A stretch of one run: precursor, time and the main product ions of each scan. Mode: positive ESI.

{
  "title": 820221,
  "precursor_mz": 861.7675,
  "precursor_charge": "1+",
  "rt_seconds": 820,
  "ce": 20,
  "m_z": [587.4892, 59.0610],
  "abundance": [3, 100]
}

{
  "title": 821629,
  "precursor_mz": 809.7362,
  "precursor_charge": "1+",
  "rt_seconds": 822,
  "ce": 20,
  "m_z": [658.9288, 629.6027, 550.4865, 503.4656, 435.3371, 310.2072, 185.1912, 59.0612],
  "abundance": [6, 2, 3, 2, 3, 2, 2, 100]
}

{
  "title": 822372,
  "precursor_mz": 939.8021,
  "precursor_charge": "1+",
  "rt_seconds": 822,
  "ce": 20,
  "m_z": [791.9054, 765.1897, 720.0242, 719.8655, 450.1335, 241.0002, 198.9921, 145.1178, 136.9384, 59.0609],
  "abundance": [2, 4, 3, 2, 3, 6, 3, 3, 4, 100]
}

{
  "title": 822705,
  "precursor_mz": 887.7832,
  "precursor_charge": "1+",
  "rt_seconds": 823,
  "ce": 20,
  "m_z": [711.9598, 699.4666, 668.9796, 642.5607, 537.2224, 465.4171, 449.4701, 173.8283, 76.9960, 59.0609],
  "abundance": [5, 5, 6, 4, 4, 7, 3, 7, 8, 100]
}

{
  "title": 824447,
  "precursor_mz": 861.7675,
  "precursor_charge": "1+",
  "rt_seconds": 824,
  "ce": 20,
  "m_z": [716.0192, 621.5702, 59.0606],
  "abundance": [4, 4, 100]
}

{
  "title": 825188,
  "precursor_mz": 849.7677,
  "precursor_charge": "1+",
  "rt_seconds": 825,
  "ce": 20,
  "m_z": [715.4614, 685.9709, 608.4233, 592.5859, 548.4741, 529.9502, 465.2550, 177.1116, 59.0606, 42.0352],
  "abundance": [2, 3, 2, 2, 4, 3, 4, 2, 100, 4]
}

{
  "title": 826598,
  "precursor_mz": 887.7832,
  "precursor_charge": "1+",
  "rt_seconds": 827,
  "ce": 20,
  "m_z": [789.5406, 705.1225, 617.4777, 554.2291, 432.9910, 420.0119, 385.3128, 241.0004, 59.0611, 42.0353],
  "abundance": [5, 3, 3, 5, 3, 3, 4, 3, 100, 6]
}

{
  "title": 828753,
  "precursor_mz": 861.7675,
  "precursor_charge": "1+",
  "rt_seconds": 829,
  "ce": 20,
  "m_z": [861.7745, 761.0550, 729.9256, 729.4186, 685.9612, 533.4659, 304.9558, 89.0593, 60.0622, 59.0612],
  "abundance": [6, 4, 13, 11, 13, 13, 5, 4, 13, 100]
}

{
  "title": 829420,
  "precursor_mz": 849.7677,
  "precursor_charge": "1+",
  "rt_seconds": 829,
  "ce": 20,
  "m_z": [707.0019, 549.5259, 479.9404, 383.0273, 300.0299, 299.2543, 60.0650, 59.0608],
  "abundance": [6, 2, 3, 4, 4, 2, 3, 100]
}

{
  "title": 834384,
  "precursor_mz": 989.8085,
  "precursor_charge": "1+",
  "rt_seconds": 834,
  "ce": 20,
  "m_z": [875.7138, 857.2139, 59.0606, 42.0353],
  "abundance": [3, 3, 100, 3]
}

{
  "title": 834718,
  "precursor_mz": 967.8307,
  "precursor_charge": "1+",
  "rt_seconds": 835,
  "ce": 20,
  "m_z": [880.8645, 857.1440, 762.1307, 748.8807, 743.5882, 450.0209, 300.9691, 133.0834, 121.9885, 59.0611],
  "abundance": [3, 3, 3, 4, 7, 3, 3, 6, 3, 100]
}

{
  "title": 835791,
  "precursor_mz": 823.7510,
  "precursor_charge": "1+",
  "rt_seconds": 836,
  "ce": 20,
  "m_z": [697.9410, 524.4750, 465.1624, 345.0120, 286.2521, 242.0064, 59.0611],
  "abundance": [3, 2, 4, 6, 3, 3, 100]
}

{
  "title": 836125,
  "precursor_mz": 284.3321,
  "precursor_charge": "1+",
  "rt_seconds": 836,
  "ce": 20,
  "m_z": [284.3318, 223.1680, 199.9174, 120.0804, 89.0640, 76.9973, 64.9758, 46.9847],
  "abundance": [100, 4, 28, 18, 6, 75, 13, 6]
}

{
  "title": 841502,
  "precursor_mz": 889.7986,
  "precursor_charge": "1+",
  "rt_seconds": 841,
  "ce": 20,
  "m_z": [855.5649, 640.0339, 59.0604],
  "abundance": [2, 3, 100]
}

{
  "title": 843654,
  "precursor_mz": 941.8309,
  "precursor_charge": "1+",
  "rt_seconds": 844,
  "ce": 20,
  "m_z": [821.9320, 793.9412, 59.0608],
  "abundance": [3, 2, 100]
}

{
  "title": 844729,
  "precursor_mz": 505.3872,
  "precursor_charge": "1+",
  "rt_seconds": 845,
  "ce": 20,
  "m_z": [341.9897, 327.0632, 256.9681, 213.0091, 198.9915, 104.9916, 96.9250, 59.0608, 46.0387],
  "abundance": [6, 4, 4, 3, 4, 3, 9, 100, 3]
}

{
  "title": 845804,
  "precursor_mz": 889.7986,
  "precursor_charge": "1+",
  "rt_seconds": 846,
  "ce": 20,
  "m_z": [391.0082, 60.0626, 59.0608],
  "abundance": [5, 3, 100]
}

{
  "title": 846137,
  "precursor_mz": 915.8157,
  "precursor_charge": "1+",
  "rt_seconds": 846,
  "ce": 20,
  "m_z": [781.5020, 734.4695, 657.9752, 608.0718, 539.2165, 524.0002, 329.0143, 60.0652, 59.0611],
  "abundance": [4, 3, 2, 4, 2, 3, 3, 12, 100]
}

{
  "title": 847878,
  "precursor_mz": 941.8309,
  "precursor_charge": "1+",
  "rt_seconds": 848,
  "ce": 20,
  "m_z": [829.4239, 810.0569, 809.9081, 721.9064, 555.0966, 546.9693, 194.1237, 85.0770, 59.0607, 42.0330],
  "abundance": [5, 2, 7, 3, 2, 4, 9, 2, 100, 4]
}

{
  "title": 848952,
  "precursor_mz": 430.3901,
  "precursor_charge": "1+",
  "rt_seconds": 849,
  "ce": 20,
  "m_z": [430.3909, 412.2825, 311.2964, 228.9798, 213.0449, 145.0677, 132.0991, 81.0713, 76.9992, 57.0699],
  "abundance": [40, 8, 100, 8, 13, 15, 12, 19, 14, 12]
}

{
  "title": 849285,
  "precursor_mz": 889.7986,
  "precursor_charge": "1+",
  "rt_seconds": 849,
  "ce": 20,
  "m_z": [677.4489, 84.9102, 59.0607, 42.0353],
  "abundance": [2, 2, 100, 4]
}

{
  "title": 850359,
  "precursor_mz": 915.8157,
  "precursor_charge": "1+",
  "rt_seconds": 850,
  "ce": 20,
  "m_z": [823.0409, 753.0605, 740.0201, 712.0717, 703.3928, 385.3169, 358.9743, 323.0045, 60.0624, 59.0610],
  "abundance": [3, 3, 4, 4, 3, 5, 4, 3, 2, 100]
}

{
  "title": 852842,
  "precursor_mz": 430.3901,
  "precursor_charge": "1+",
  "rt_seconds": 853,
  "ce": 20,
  "m_z": [430.3875, 382.1098, 311.2946, 269.2678, 214.0505, 213.0485, 207.9562, 184.9780, 69.0702, 59.0613],
  "abundance": [41, 4, 100, 5, 7, 6, 8, 4, 6, 40]
}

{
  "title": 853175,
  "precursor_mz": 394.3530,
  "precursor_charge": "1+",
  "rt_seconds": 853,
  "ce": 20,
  "m_z": [195.1222, 187.0308, 133.0880, 98.9824, 91.0752, 89.0586, 85.0990, 62.9822, 59.0596, 45.0345],
  "abundance": [12, 13, 39, 14, 12, 100, 22, 21, 26, 44]
}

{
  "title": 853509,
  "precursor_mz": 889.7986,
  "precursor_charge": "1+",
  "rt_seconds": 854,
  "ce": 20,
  "m_z": [810.2654, 789.4183, 629.5507, 563.5085, 59.0612],
  "abundance": [4, 3, 3, 3, 100]
}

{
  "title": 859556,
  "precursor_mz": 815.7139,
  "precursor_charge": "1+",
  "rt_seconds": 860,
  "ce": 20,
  "m_z": [815.7088, 775.3729, 684.9246, 640.0253, 635.5043, 542.4987, 512.2233, 422.9879, 241.0055, 59.0618],
  "abundance": [100, 11, 18, 16, 23, 17, 9, 7, 13, 22]
}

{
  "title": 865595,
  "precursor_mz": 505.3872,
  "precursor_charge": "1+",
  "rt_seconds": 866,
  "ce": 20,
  "m_z": [332.9037, 258.8969, 241.0003, 177.0097, 102.1265, 60.0633, 59.0607],
  "abundance": [5, 5, 4, 7, 2, 5, 100]
}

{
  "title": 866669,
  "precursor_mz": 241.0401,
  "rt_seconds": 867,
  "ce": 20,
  "m_z": [105.0260, 104.9954, 84.9612, 76.9978, 58.0669, 46.9876, 46.0388],
  "abundance": [4, 5, 6, 100, 18, 23, 3]
}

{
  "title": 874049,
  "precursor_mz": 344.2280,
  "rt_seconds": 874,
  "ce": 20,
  "m_z": [283.2611, 225.1456, 213.0453, 133.0850, 98.9172, 92.9725, 89.0599, 78.9547, 59.0594, 45.0349],
  "abundance": [13, 7, 31, 77, 26, 22, 100, 4, 12, 69]
}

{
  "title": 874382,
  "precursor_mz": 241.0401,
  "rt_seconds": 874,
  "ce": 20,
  "m_z": [126.9720, 105.0265, 95.0859, 77.0178, 76.9976, 76.8834, 46.9874],
  "abundance": [6, 9, 4, 3, 100, 8, 30]
}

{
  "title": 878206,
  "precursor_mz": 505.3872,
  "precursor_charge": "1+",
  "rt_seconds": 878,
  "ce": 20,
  "m_z": [487.3804, 333.1510, 99.0931, 59.0602],
  "abundance": [9, 4, 6, 100]
}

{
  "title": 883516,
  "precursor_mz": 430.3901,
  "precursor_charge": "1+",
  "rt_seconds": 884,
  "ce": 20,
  "m_z": [430.3878, 372.3502, 311.2921, 311.2591, 269.2677, 105.0276, 92.9694, 76.9966, 60.0634, 59.0615],
  "abundance": [24, 8, 100, 4, 6, 6, 12, 13, 8, 11]
}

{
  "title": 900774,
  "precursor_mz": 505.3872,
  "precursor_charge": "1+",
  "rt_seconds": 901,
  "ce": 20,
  "m_z": [361.7791, 334.9999, 291.0355, 258.9527, 228.9834, 186.9975, 169.1580, 131.0663, 60.0623, 59.0608],
  "abundance": [10, 4, 5, 6, 6, 4, 10, 8, 8, 100]
}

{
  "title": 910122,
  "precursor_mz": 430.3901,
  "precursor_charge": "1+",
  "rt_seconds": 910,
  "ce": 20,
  "m_z": [430.3884, 372.4078, 312.2982, 311.2943, 287.1055, 269.2677, 139.0724, 85.0990, 60.0593, 59.0617],
  "abundance": [27, 12, 9, 100, 9, 10, 8, 15, 17, 21]
}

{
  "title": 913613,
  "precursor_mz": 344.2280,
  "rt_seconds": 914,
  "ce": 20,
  "m_z": [327.3083, 283.2608, 241.2360, 133.0843, 121.0995, 104.9921, 89.0606, 76.9973, 45.0338],
  "abundance": [10, 19, 42, 85, 5, 18, 100, 12, 48]
}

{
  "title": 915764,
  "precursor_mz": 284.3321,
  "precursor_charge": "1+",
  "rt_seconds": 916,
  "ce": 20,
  "m_z": [284.3333, 159.0333, 105.0310, 89.0578, 76.9982, 75.0788, 57.0699, 44.0505, 43.0533],
  "abundance": [62, 13, 6, 11, 100, 11, 45, 3, 23]
}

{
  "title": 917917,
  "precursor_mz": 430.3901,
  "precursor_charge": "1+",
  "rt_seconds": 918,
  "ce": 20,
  "m_z": [430.3866, 311.2926, 309.2768, 284.0041, 213.0453, 128.0803, 124.0368, 95.0826, 89.0595, 59.0602],
  "abundance": [52, 100, 6, 6, 5, 9, 5, 5, 4, 36]
}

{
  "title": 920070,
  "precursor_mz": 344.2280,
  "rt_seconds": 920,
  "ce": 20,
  "m_z": [268.1691, 241.2377, 213.0466, 177.1117, 133.0870, 104.9893, 89.0593, 76.9963, 46.9893, 45.0343],
  "abundance": [10, 22, 56, 11, 75, 12, 95, 14, 16, 100]
}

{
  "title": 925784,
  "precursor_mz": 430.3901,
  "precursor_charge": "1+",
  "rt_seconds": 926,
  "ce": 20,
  "m_z": [430.3898, 413.0749, 311.2926, 245.1351, 213.0437, 137.0915, 129.0563, 120.1030, 97.0996, 59.0589],
  "abundance": [44, 4, 100, 6, 9, 7, 4, 5, 5, 4]
}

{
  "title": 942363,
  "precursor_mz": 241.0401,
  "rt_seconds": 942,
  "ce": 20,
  "m_z": [186.9122, 167.0690, 112.9593, 105.0260, 91.0552, 76.9977, 46.9867],
  "abundance": [3, 5, 4, 6, 6, 100, 8]
}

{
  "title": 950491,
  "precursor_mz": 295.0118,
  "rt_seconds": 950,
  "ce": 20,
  "m_z": [204.1137, 105.0273, 76.9977, 46.9870],
  "abundance": [12, 75, 100, 39]
}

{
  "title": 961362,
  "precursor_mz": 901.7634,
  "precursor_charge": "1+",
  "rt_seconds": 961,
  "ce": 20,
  "m_z": [901.7626, 747.9279, 726.9286, 694.0432, 642.9327, 639.0252, 520.3289, 502.9992, 270.0359, 59.0618],
  "abundance": [100, 4, 4, 13, 6, 13, 19, 5, 15, 8]
}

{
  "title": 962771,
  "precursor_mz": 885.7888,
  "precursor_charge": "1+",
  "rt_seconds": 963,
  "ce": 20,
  "m_z": [885.7870, 673.4809, 665.9976, 661.8861, 650.9662, 562.9861, 311.2895, 233.9719, 213.0091, 59.0614],
  "abundance": [100, 9, 10, 6, 15, 7, 7, 10, 8, 26]
}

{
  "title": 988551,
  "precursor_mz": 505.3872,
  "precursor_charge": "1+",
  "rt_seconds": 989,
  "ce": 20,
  "m_z": [168.1048, 59.0603, 42.0353],
  "abundance": [8, 100, 4]
}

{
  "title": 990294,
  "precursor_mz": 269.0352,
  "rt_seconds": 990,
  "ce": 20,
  "m_z": [211.1214, 115.1139, 107.0463, 105.0275, 104.9931, 46.9860],
  "abundance": [10, 18, 5, 46, 100, 42]
}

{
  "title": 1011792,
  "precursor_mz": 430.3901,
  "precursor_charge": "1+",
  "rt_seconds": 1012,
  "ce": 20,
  "m_z": [430.3876, 371.1672, 312.3012, 311.2932, 269.2622, 213.0446, 76.9993, 73.0299, 64.9757, 59.0595],
  "abundance": [43, 6, 10, 100, 17, 14, 9, 17, 9, 45]
}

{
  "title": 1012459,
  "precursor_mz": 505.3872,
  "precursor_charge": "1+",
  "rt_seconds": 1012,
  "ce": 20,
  "m_z": [73.0673, 71.0840, 59.0612],
  "abundance": [4, 9, 100]
}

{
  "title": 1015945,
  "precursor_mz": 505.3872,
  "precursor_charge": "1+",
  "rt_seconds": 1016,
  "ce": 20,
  "m_z": [408.3403, 336.1726, 311.1242, 241.0056, 133.0838, 59.0604],
  "abundance": [4, 6, 6, 6, 2, 100]
}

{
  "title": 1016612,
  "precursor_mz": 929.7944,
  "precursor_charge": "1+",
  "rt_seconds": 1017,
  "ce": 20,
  "m_z": [929.7908, 827.1721, 803.6677, 797.1378, 791.6999, 765.9834, 709.9855, 633.2189, 241.1459, 59.0613],
  "abundance": [100, 2, 4, 4, 3, 1, 3, 4, 5, 28]
}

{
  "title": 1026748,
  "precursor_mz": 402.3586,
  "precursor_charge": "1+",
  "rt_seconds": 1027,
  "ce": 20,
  "m_z": [402.3568, 338.2728, 283.2643, 203.0625, 185.0154, 184.8929, 91.0550, 87.0437, 71.0853, 59.0592],
  "abundance": [28, 5, 100, 5, 4, 4, 7, 4, 7, 8]
}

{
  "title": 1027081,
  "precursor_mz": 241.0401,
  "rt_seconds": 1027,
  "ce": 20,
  "m_z": [137.1082, 105.0306, 104.9920, 77.9386, 76.9973, 46.9876],
  "abundance": [3, 4, 11, 5, 100, 17]
}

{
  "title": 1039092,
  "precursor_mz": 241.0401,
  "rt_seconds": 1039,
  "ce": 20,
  "m_z": [104.9939, 96.0442, 87.0418, 76.9973, 71.0518, 46.9876],
  "abundance": [9, 6, 6, 100, 4, 17]
}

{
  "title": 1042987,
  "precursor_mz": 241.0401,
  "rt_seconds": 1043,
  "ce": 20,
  "m_z": [188.0879, 123.1176, 104.9919, 76.9973, 46.9876, 45.0348],
  "abundance": [2, 5, 17, 100, 21, 5]
}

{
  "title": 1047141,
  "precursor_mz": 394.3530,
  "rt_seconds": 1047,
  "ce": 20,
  "m_z": [275.1463, 195.1238, 133.0844, 107.0678, 105.0299, 101.0584, 89.0595, 78.0031, 59.0592, 45.0349],
  "abundance": [31, 77, 69, 25, 37, 47, 41, 28, 89, 100]
}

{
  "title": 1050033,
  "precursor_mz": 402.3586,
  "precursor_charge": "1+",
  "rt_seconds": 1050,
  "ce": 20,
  "m_z": [402.3565, 283.2641, 213.0428, 185.0161, 127.1132, 120.0998, 98.0947, 89.0601, 76.9964, 57.0699],
  "abundance": [23, 100, 7, 4, 8, 4, 5, 8, 4, 4]
}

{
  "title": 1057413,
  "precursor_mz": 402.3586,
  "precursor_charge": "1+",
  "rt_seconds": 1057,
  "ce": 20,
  "m_z": [402.3577, 284.2675, 283.2617, 185.0158, 127.1132, 109.1023, 103.0737, 59.0616, 57.0354, 45.0325],
  "abundance": [14, 3, 100, 9, 7, 5, 5, 4, 7, 5]
}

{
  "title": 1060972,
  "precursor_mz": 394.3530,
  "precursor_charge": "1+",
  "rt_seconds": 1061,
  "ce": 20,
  "m_z": [227.2002, 200.9926, 195.1223, 155.1505, 133.0846, 76.9994, 59.0619, 57.0698, 45.0346],
  "abundance": [26, 14, 46, 34, 100, 3, 34, 30, 55]
}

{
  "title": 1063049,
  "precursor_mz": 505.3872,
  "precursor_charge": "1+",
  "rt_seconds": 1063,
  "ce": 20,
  "m_z": [269.0023, 241.0034, 226.9904, 198.9916, 146.9746, 144.9253, 81.0690, 79.0535, 59.0613, 57.0698],
  "abundance": [15, 9, 6, 12, 13, 6, 11, 10, 100, 4]
}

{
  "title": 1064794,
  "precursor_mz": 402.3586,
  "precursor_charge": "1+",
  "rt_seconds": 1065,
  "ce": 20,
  "m_z": [402.3571, 343.2897, 284.2673, 283.2614, 241.2324, 133.0876, 127.1105, 69.0704, 59.0616, 45.0348],
  "abundance": [30, 5, 7, 100, 6, 5, 6, 5, 5, 7]
}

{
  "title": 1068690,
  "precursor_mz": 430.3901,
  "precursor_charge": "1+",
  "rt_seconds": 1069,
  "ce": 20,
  "m_z": [430.3896, 311.2941, 301.9888, 283.0252, 245.1892, 245.0229, 204.1340, 186.9959, 105.0274, 59.0606],
  "abundance": [63, 100, 15, 9, 33, 10, 11, 11, 11, 31]
}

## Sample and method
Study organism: Mesocricetus auratus
MS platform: Agilent 6545 QTOF
Study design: Untargeted lipidomics of Syrian hamster brain across hibernation stages: torpor, arousal and euthermic control. The study uses iterative MS/MS to annotate brain lipids and re-identify a methylated lysophosphatidic acid that increases in torpor.
Run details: chromatography: Reversed phase; Agilent InfinityLab Poroshell 120 EC-C18 (100 x 3mm,2.7um); material: Brain
Project: Advanced Lipidomics Using UHPLC-ESI-QTOF-MS/MS Reveals Novel Lipids in Hibernating Syrian Hamsters
